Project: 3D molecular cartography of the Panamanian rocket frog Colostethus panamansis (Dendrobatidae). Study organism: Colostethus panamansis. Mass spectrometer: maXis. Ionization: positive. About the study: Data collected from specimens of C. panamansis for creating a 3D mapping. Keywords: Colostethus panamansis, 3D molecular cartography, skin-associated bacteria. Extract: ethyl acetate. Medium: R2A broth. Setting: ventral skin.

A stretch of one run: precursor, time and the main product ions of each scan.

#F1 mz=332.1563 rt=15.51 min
105.0339  0.313
149.0598  1.000
150.0645  0.126

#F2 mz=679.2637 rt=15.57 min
183.0672  0.037
243.0981  0.065
292.9080  0.035
337.1063  0.505
338.1075  0.140
365.1383  1.000
365.3176  0.035
366.1429  0.281
367.1447  0.058
415.9997  0.031
435.3579  0.042
453.8110  0.031
470.7690  0.037
493.7411  0.031
554.5176  0.040
589.8267  0.031
622.0424  0.049
637.6803  0.032
662.1115  0.031

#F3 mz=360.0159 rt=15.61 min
100.9725  0.037
105.0333  0.400
149.0598  0.146
163.0739  1.000
163.1200  0.044
164.0760  0.115
164.1153  0.036
165.0801  0.043
217.1176  0.036
277.9317  0.034
283.9875  0.035
288.9849  0.041
289.9804  0.050
294.9362  0.034
297.8354  0.052
297.9920  0.037
299.9918  0.041
307.9938  0.044
313.9567  0.035
323.3942  0.038
328.3625  0.040
336.3652  0.041

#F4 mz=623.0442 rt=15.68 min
269.9355  0.051
287.9468  0.045
289.9434  0.050
290.9272  0.042
291.9376  0.048
329.9576  0.055
331.9516  0.102
351.9601  0.092
353.9564  0.057
373.9651  0.048
393.9699  0.193
395.9666  0.044
413.9764  0.144
415.9700  0.131
455.9867  0.204
457.9856  0.058
475.9933  0.232
477.9886  0.405
478.9905  0.043
540.0063  1.000
541.0086  0.129
558.0162  0.303

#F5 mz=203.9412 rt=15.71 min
97.9623  0.059
104.9107  0.047
120.0861  0.075
139.9774  0.046
148.9338  0.079
149.9050  0.133
150.9018  0.052
160.9054  0.094
167.9178  0.321
168.9270  0.051
177.0495  0.060
178.9079  0.066
185.0782  0.062
185.9302  0.365
186.9350  0.213
196.9171  0.048
197.0071  0.047
203.9395  1.000

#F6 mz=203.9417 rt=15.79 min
105.0346  0.063
105.0692  0.055
113.9674  0.091
143.9611  0.059
149.9341  0.053
150.9850  0.071
166.9463  0.105
167.9187  0.409
167.9459  0.070
168.9308  0.144
177.9165  0.170
183.9284  0.096
184.1136  0.053
185.0431  0.063
185.9306  0.067
186.0469  0.053
186.9238  0.066
201.9402  0.108
203.9391  1.000

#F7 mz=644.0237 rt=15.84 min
149.0614  0.694
269.9075  0.278
282.9511  0.274
365.1530  0.413
366.9173  0.313
393.9886  0.256
395.9832  0.260
447.9442  0.249
461.3669  0.270
468.7719  0.245
476.9666  0.245
487.3731  0.270
507.8943  0.288
513.3096  0.270
538.0205  0.263
557.6757  0.406
580.7017  0.327
582.0076  0.302
585.7101  0.398
602.0265  1.000
603.0303  0.459

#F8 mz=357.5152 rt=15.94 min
105.0334  1.000
139.0605  0.055
149.0607  0.158
163.0439  0.059
163.0728  0.829
172.8548  0.065
188.9267  0.061
203.1431  0.054
247.9334  0.059
261.9623  0.081
271.9484  0.080
297.9797  0.055
302.8388  0.061
322.9630  0.065
335.9468  0.058
342.2268  0.074
345.8338  0.058

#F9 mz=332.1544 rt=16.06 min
105.0342  0.250
106.0360  0.034
149.0597  1.000
150.0635  0.126

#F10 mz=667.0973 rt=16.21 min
337.1094  0.032
540.0004  0.111
622.0254  1.000
623.0354  0.135

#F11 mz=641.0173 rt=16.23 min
257.1605  0.214
318.9915  0.352
337.1059  0.291
337.1770  0.358
395.9745  0.242
398.9980  0.355
449.3483  0.217
474.4087  0.220
540.0070  0.501
541.9986  0.208
561.9089  0.226
602.0286  1.000
602.9902  0.284
603.0251  0.449
620.8094  0.297

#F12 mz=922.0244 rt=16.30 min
280.9315  0.366
337.1070  0.664
561.8801  0.347
580.3314  0.337
583.6147  0.396
622.0398  1.000
644.0027  0.366
703.7080  0.347
726.6523  0.362
733.5513  0.445
761.7545  0.396
796.5009  0.362
863.8796  0.356

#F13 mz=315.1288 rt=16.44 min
105.0329  0.520
105.0721  0.035
106.0383  0.047
129.8512  0.031
149.0585  1.000
149.9865  0.032
150.0611  0.131
249.0374  0.032

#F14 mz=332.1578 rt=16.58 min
105.0327  0.276
106.0393  0.032
149.0592  1.000
150.0634  0.135

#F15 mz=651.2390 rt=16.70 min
337.1041  1.000
338.1053  0.127
339.1046  0.066
355.1733  0.033
444.9243  0.035
467.7057  0.032
549.3677  0.041
602.0321  0.036
622.0323  0.153

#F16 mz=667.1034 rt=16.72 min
477.9908  0.064
540.0008  0.126
558.0092  0.066
622.0281  1.000
623.0291  0.151

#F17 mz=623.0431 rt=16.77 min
125.9909  0.040
269.9377  0.049
274.9310  0.039
289.9416  0.060
311.9453  0.038
331.9527  0.109
351.9593  0.099
353.9555  0.060
373.9637  0.048
391.9761  0.042
393.9700  0.239
395.9665  0.041
413.9776  0.143
415.9727  0.150
455.9895  0.244
457.9842  0.055
475.9957  0.217
477.9899  0.392
478.9868  0.047
540.0062  1.000
541.0100  0.112
558.0162  0.337

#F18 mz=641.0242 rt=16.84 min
282.9783  0.185
290.9327  0.222
299.7847  0.264
339.0016  0.167
378.7372  0.180
383.7497  0.237
384.8340  0.185
432.8111  0.175
455.9872  0.297
470.7964  0.167
517.9973  0.269
523.9688  0.177
602.0092  1.000
603.0222  0.367
617.9546  0.234
619.0886  0.212

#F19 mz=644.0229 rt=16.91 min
149.0572  1.000
165.0548  0.413
183.0128  0.475
243.9726  0.374
253.8927  0.480
282.0156  0.458
315.1281  0.826
334.0988  0.374
451.8520  0.385
486.9284  0.397
496.9203  0.369
508.8088  0.530
519.0175  0.380
583.6946  0.391
602.0400  0.530
611.6965  0.508

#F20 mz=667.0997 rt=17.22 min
540.0014  0.101
621.9514  0.043
622.0303  1.000
623.0296  0.155

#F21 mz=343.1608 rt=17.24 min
105.0330  1.000
135.0481  0.055
163.0724  0.344
164.0784  0.121
165.0231  0.081
263.0774  0.057
274.8565  0.061

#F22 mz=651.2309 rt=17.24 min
337.1078  1.000
337.1727  0.055
338.1086  0.326
351.9703  0.050
365.1141  0.049
427.1026  0.046
530.8359  0.047
567.1816  0.051
568.8959  0.058
604.7715  0.047
622.0155  0.186
623.0142  0.046

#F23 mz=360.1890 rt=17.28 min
104.9437  0.054
105.0014  0.056
105.0337  1.000
106.0360  0.072
145.0603  0.044
149.0588  0.154
157.9653  0.039
162.0462  0.057
163.0422  0.044
163.0748  0.855
164.0719  0.057
181.9798  0.040
193.9976  0.049
210.9066  0.043
328.8788  0.038
358.0377  0.037

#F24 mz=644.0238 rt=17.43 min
149.0585  0.969
316.1166  0.299
317.8586  0.454
337.1008  0.601
356.0239  0.411
371.9182  0.322
432.8449  0.333
459.7911  0.283
463.7673  0.322
469.8315  0.279
485.8329  0.295
503.0228  0.299
538.0270  0.365
602.0349  1.000
608.6887  0.256
631.0031  0.279

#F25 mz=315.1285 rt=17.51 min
105.0337  0.452
106.0353  0.053
149.0276  0.038
149.0589  1.000
150.0623  0.137
165.1276  0.032
280.2477  0.045

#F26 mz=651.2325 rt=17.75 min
105.0322  0.055
216.0233  0.039
337.0417  0.045
337.1028  1.000
338.1061  0.131
339.1179  0.059
365.1503  0.051
402.6546  0.044
450.8870  0.039
622.0330  0.233

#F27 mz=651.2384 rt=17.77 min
134.0170  0.040
329.8914  0.044
337.1054  1.000
338.1058  0.300
344.8666  0.039
451.7971  0.050
622.0313  0.141
623.0508  0.094

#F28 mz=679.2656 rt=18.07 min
154.9761  0.039
160.0252  0.034
191.1403  0.031
288.9661  0.039
319.9521  0.036
337.1022  0.530
338.1148  0.083
339.1105  0.073
343.2130  0.046
359.1028  0.033
363.2842  0.039
363.3672  0.042
365.1360  1.000
365.2515  0.031
366.1383  0.215
377.8997  0.030
442.1427  0.032
461.2433  0.042
479.9462  0.034
622.0156  0.132

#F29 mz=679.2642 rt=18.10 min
160.1399  0.047
198.8765  0.036
223.1083  0.037
243.1059  0.112
294.2178  0.036
311.1340  0.035
315.9568  0.039
316.9044  0.052
330.9031  0.042
337.1031  0.665
338.1053  0.167
350.0001  0.053
365.0645  0.059
365.1364  1.000
366.1426  0.316
367.9427  0.038
368.1463  0.035
374.9654  0.040
465.3637  0.039
519.1023  0.042
602.0197  0.041
622.0272  0.122

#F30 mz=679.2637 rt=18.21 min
155.0630  0.032
215.0199  0.033
337.1045  0.565
338.1088  0.084
365.1368  1.000
365.2083  0.044
366.1370  0.218
367.1446  0.032
622.0416  0.047

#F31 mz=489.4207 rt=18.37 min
100.9990  0.074
132.9885  0.069
176.0890  0.063
177.0940  0.058
219.1347  0.059
222.1119  0.061
247.1217  0.049
257.0742  0.071
257.1323  0.056
283.1747  0.050
301.0702  0.052
319.1477  0.054
331.1682  0.059
331.2676  0.063
345.1741  0.052
369.2819  0.091
371.0695  0.056
409.1309  0.049
435.9563  0.065
444.3546  1.000
445.3452  0.311
458.3172  0.063

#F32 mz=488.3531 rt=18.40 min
128.0642  0.120
133.0698  0.081
134.0815  0.060
150.0919  0.068
159.1222  0.103
168.9971  0.090
177.1072  0.085
193.0807  0.064
218.0780  0.060
235.1273  0.066
259.0801  0.065
271.9235  0.076
283.1718  0.065
307.1643  0.078
335.0865  0.075
358.2015  0.098
367.0474  0.060
426.3322  0.065
441.4001  0.061
444.3515  1.000
445.3570  0.157
446.3539  0.082

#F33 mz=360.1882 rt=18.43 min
105.0333  0.981
106.0348  0.070
113.0627  0.054
116.9274  0.044
135.0415  0.068
147.0805  0.069
149.0610  0.071
162.1294  0.046
163.0752  1.000
164.0739  0.169
169.0862  0.052
184.8853  0.046
202.9673  0.048
206.1181  0.046
211.1185  0.044
229.0425  0.049
252.1563  0.052
267.0011  0.057
299.3719  0.057
341.1062  0.076
341.2027  0.045
357.1415  0.057

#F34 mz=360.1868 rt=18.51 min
98.0668  0.055
105.0068  0.073
105.0347  0.855
106.0369  0.083
107.0394  0.061
115.0762  0.078
149.0579  0.078
163.0750  1.000
164.0743  0.063
165.0781  0.059
191.1052  0.071
201.0457  0.051
214.0906  0.076
218.1738  0.062
225.0251  0.043
330.9460  0.073
343.0032  0.062

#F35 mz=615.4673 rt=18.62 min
124.0784  0.393
133.0882  0.953
141.0171  0.535
151.0781  0.364
155.1009  0.316
161.1127  0.331
177.1131  0.611
203.0483  0.738
243.1480  0.429
259.1234  0.320
263.0816  0.349
269.1702  0.440
291.1866  0.371
301.0618  0.338
301.1728  0.374
309.1936  0.349
319.1845  0.324
337.1045  1.000
350.9615  0.320
409.1235  0.386
422.2406  0.396
513.2684  0.378

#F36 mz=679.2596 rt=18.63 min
133.0885  0.054
149.0251  0.031
237.0963  0.033
300.0248  0.033
337.1042  0.548
338.1125  0.060
351.0169  0.030
355.0066  0.031
363.2109  0.033
364.0985  0.036
365.0803  0.033
365.1359  1.000
365.1959  0.031
366.1359  0.170
367.1479  0.060
373.2306  0.031
380.2487  0.031
456.3916  0.034
464.3073  0.039

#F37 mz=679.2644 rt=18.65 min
134.0966  0.032
137.0522  0.031
161.0989  0.041
165.9390  0.030
184.1920  0.030
243.1040  0.074
337.1048  0.407
338.1096  0.093
355.1157  0.031
357.1523  0.032
365.1362  1.000
366.1409  0.188
367.1523  0.042

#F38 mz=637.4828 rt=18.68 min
117.0861  0.093
131.0701  0.129
133.0838  1.000
146.0968  0.124
155.1012  0.175
177.1084  0.383
188.1017  0.088
199.1268  0.188
221.1371  0.252
253.2852  0.102
283.1778  0.250
321.2402  0.141
327.1988  0.097
337.1052  0.400
338.1090  0.097
356.2994  0.088
365.1446  0.164
377.2197  0.115
397.2491  0.121
415.2747  0.102
487.2779  0.088
490.1112  0.106

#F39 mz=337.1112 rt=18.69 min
107.0392  0.482
109.0614  0.367
113.0567  0.356
147.0587  0.497
151.0775  0.377
167.0950  0.424
186.8727  0.361
228.9996  1.000
232.9779  0.377
245.0287  0.450
247.0118  0.707
256.9566  0.367
259.0442  0.497
294.0801  0.597
301.0678  0.492
301.1406  0.346
302.1523  0.676
335.3491  0.670

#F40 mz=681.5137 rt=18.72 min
176.0981  0.035
177.1087  0.063
188.1029  0.058
210.1217  0.071
221.1444  0.041
261.2165  0.032
283.2589  0.036
290.2219  0.032
311.2906  0.052
337.1029  0.642
338.1147  0.082
339.1102  0.038
365.1358  1.000
366.1370  0.228
476.3051  0.031
485.3018  0.032

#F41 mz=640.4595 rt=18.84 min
99.0455  0.099
133.0854  1.000
134.0911  0.130
153.1629  0.080
166.0886  0.090
177.1116  0.676
188.1043  0.094
197.1077  0.090
210.1211  0.085
221.1412  0.178
222.1485  0.090
232.1297  0.093
253.2863  0.190
265.1620  0.100
283.1752  0.081
337.1028  0.293
338.1051  0.098
371.2398  0.117
377.2095  0.109
421.2332  0.225
637.3406  0.104
640.4576  0.104

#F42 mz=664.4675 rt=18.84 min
133.0845  0.927
144.0791  0.408
146.0902  0.230
166.0907  0.353
177.1112  1.000
188.1074  0.256
210.1163  0.208
221.1400  0.331
265.1540  0.246
283.1746  0.299
333.2056  0.246
337.1069  0.644
353.2279  0.208
355.1348  0.318
362.9776  0.206
365.1353  0.341
377.2064  0.362
463.2583  0.269
622.0265  0.547
653.4523  0.235
657.3667  0.369
661.9575  0.213

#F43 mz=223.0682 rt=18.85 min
109.0703  0.281
117.0664  0.236
137.9629  0.385
149.0243  0.205
164.9865  0.210
165.0198  0.283
190.9966  1.000
207.0319  0.504
209.0186  0.522

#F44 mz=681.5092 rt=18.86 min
102.0674  0.087
117.0903  0.113
124.0812  0.066
133.0861  0.781
144.0763  0.086
155.0983  0.088
161.1135  0.064
168.1097  0.079
175.0965  0.084
177.1124  0.796
184.0738  0.081
221.1419  0.094
283.1729  0.107
327.2054  0.094
337.1052  0.705
341.3365  0.074
365.1378  1.000
366.1363  0.256
367.1445  0.086
369.2155  0.092
377.2126  0.073
673.4808  0.068

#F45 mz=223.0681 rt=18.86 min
140.9854  0.171
145.0750  0.197
151.1011  0.261
155.0000  0.197
158.9707  0.213
169.0345  0.242
189.0165  0.178
191.0010  0.251
192.9930  0.258
207.0327  0.434
208.0240  0.163
209.0104  0.384
210.0112  1.000
210.9915  0.163

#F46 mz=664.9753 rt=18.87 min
133.0832  1.000
175.0922  0.560
177.1141  0.483
184.0749  0.401
186.0852  0.276
188.1039  0.385
211.1211  0.219
221.1291  0.382
232.1371  0.219
283.1767  0.288
287.1320  0.229
327.2052  0.212
328.2047  0.259
333.1849  0.308
337.1013  0.423
365.1298  0.342
377.2210  0.385
378.2110  0.310
441.3287  0.289
622.0332  0.848
662.4560  0.267
663.4216  0.252

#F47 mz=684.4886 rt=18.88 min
102.0683  0.134
133.0869  1.000
144.0741  0.325
166.0885  0.251
177.1123  0.967
178.1155  0.139
188.1043  0.341
210.1133  0.144
221.1398  0.458
243.1549  0.153
265.1736  0.131
283.1767  0.180
327.2010  0.136
333.1859  0.140
337.1037  0.360
338.1107  0.183
341.3445  0.236
353.2161  0.132
365.1303  0.130
377.2104  0.177
385.3626  0.330
681.4851  0.142

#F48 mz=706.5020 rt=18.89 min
133.0856  0.581
144.0730  0.110
166.0886  0.125
175.0957  0.149
177.1113  1.000
188.1018  0.144
200.1274  0.090
210.1104  0.132
221.1406  0.239
240.1590  0.107
253.2899  0.136
271.1288  0.088
337.1030  0.161
353.2197  0.116
365.1403  0.551
366.1383  0.224
421.2397  0.194
528.4258  0.252
664.4301  0.091
702.3790  0.102
703.5055  0.110
704.5336  0.131

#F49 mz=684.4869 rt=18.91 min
117.0927  0.194
133.0873  1.000
144.0770  0.293
146.0983  0.089
166.0909  0.171
177.1122  0.635
188.1032  0.216
199.1225  0.153
210.1176  0.114
221.1396  0.458
239.1501  0.091
265.1668  0.112
283.1730  0.229
327.2035  0.236
337.1063  0.200
341.3416  0.229
342.3412  0.122
377.2161  0.219
421.2392  0.132
457.3128  0.104
675.4426  0.162
681.4844  0.096

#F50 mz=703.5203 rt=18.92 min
102.0684  0.125
133.0852  0.805
161.1144  0.122
166.0901  0.167
177.1121  1.000
179.1350  0.097
183.2133  0.105
188.1064  0.324
199.1239  0.118
221.1385  0.245
232.1313  0.100
253.2872  0.097
265.1652  0.169
309.1955  0.107
327.1957  0.100
341.3417  0.118
353.2136  0.191
365.1354  0.108
371.2292  0.112
377.2122  0.164
421.2519  0.101
703.5145  0.125

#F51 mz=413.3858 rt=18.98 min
95.0865  0.112
109.0975  0.162
133.1030  0.162
143.1262  0.112
144.0984  0.117
145.1002  0.227
159.1169  0.296
161.1358  0.133
163.1483  0.230
173.1317  0.201
175.1476  0.224
185.1380  0.163
187.1469  0.163
205.1579  0.138
213.1650  0.248
215.1764  0.250
227.1824  0.353
253.2005  0.112
255.2080  0.161
395.3693  1.000
396.3688  0.229
411.3800  0.149

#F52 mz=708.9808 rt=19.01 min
133.0853  0.583
144.0772  0.508
166.0875  0.373
177.1111  0.822
178.1185  0.181
188.1044  0.450
210.1180  0.277
283.1771  0.199
290.1670  0.225
333.1917  0.258
365.1352  0.619
366.1366  0.239
385.3616  0.210
421.2430  0.252
422.2488  0.225
528.4256  1.000
529.3704  0.179
546.4368  0.281
571.3251  0.216
639.3600  0.251
705.9803  0.411
706.4872  0.186

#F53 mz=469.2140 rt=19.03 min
102.0701  0.677
121.0966  0.509
135.1105  0.528
161.1370  0.770
173.0139  0.441
190.0377  0.435
224.0939  0.453
235.1070  0.621
238.2300  0.460
260.2036  0.416
298.8808  0.416
349.1880  0.503
350.0183  0.484
366.1849  0.503
385.9718  0.484
409.1789  0.528
423.2007  0.571
430.3676  0.478
452.3303  0.559
467.2759  1.000

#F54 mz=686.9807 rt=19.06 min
133.0861  1.000
134.0896  0.299
142.0944  0.153
144.0739  0.430
177.1119  0.559
199.1258  0.255
210.1168  0.191
221.1367  0.404
314.2496  0.172
333.1791  0.161
337.1043  0.182
385.3542  0.185
421.2495  0.194
505.3447  0.312
506.3500  0.211
511.1583  0.184
513.3743  0.160
549.3092  0.162
569.3253  0.213
629.3506  0.545
683.9651  0.433
684.4722  0.218

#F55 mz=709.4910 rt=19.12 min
117.0948  0.118
133.0865  0.777
135.0974  0.134
144.0784  0.125
166.0876  0.156
177.1132  0.496
178.1133  0.236
184.0709  0.110
188.1061  0.208
210.1171  0.154
221.1384  0.119
265.1682  0.111
283.1773  0.124
284.1819  0.114
337.1024  0.126
353.2270  0.135
365.1364  0.669
377.2114  0.234
529.4351  0.115
706.4922  0.184
707.0065  0.140
709.4819  1.000

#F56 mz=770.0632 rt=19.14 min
131.0737  0.115
133.0863  1.000
144.0838  0.172
175.0975  0.208
177.1113  0.796
178.1192  0.133
188.1107  0.177
195.1199  0.112
199.1262  0.182
221.1385  0.409
232.1321  0.232
243.1519  0.110
267.1759  0.134
311.2942  0.157
327.1986  0.123
333.1904  0.191
341.3395  0.405
377.8067  0.122
449.2273  0.107
573.3605  0.105
745.4392  0.108
767.3480  0.149

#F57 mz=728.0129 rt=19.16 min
133.0851  1.000
144.0764  0.226
155.0977  0.109
166.0889  0.259
175.0971  0.153
177.1119  0.795
178.1151  0.102
188.1021  0.220
199.1280  0.099
210.1174  0.162
221.1379  0.273
239.1470  0.114
253.2875  0.105
262.2519  0.104
283.1747  0.197
341.3403  0.128
377.2134  0.141
421.2391  0.113
546.5291  0.095
725.5135  0.094
726.0232  0.111
728.0021  0.245

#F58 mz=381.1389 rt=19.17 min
112.0759  0.239
121.0592  0.272
123.1193  0.337
126.0955  0.315
131.0661  0.262
144.0387  0.201
157.0970  0.252
175.1086  0.186
190.1241  0.229
210.1497  0.201
223.0868  0.217
225.1326  0.229
234.1125  0.307
263.1437  0.272
263.1811  0.229
280.1846  0.224
282.1794  0.310
291.1711  0.894
310.3132  0.201
322.2084  0.325
336.2292  1.000
337.2298  0.430

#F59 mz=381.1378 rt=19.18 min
109.0610  0.134
112.0711  0.165
113.1065  0.141
131.0771  0.161
140.0709  0.136
149.0555  0.161
150.0136  0.136
163.0754  0.139
190.0631  0.136
192.1452  0.163
203.1848  0.168
234.0844  0.180
234.1132  0.230
236.1268  0.153
251.1224  0.158
259.9167  0.142
291.1650  1.000
292.1769  0.185
292.9908  0.170
293.1371  0.161
336.2290  0.566
337.2501  0.146

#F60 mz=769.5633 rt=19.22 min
117.0910  0.172
131.0703  0.197
133.0854  1.000
144.0779  0.168
161.1167  0.107
166.0895  0.301
175.0963  0.190
177.1128  0.963
188.1048  0.237
197.2247  0.089
199.1232  0.112
210.1192  0.133
221.1366  0.344
232.1308  0.123
243.1507  0.113
265.1664  0.124
283.1750  0.246
309.1904  0.165
327.2016  0.182
341.3384  0.146
377.2150  0.101
385.3674  0.102
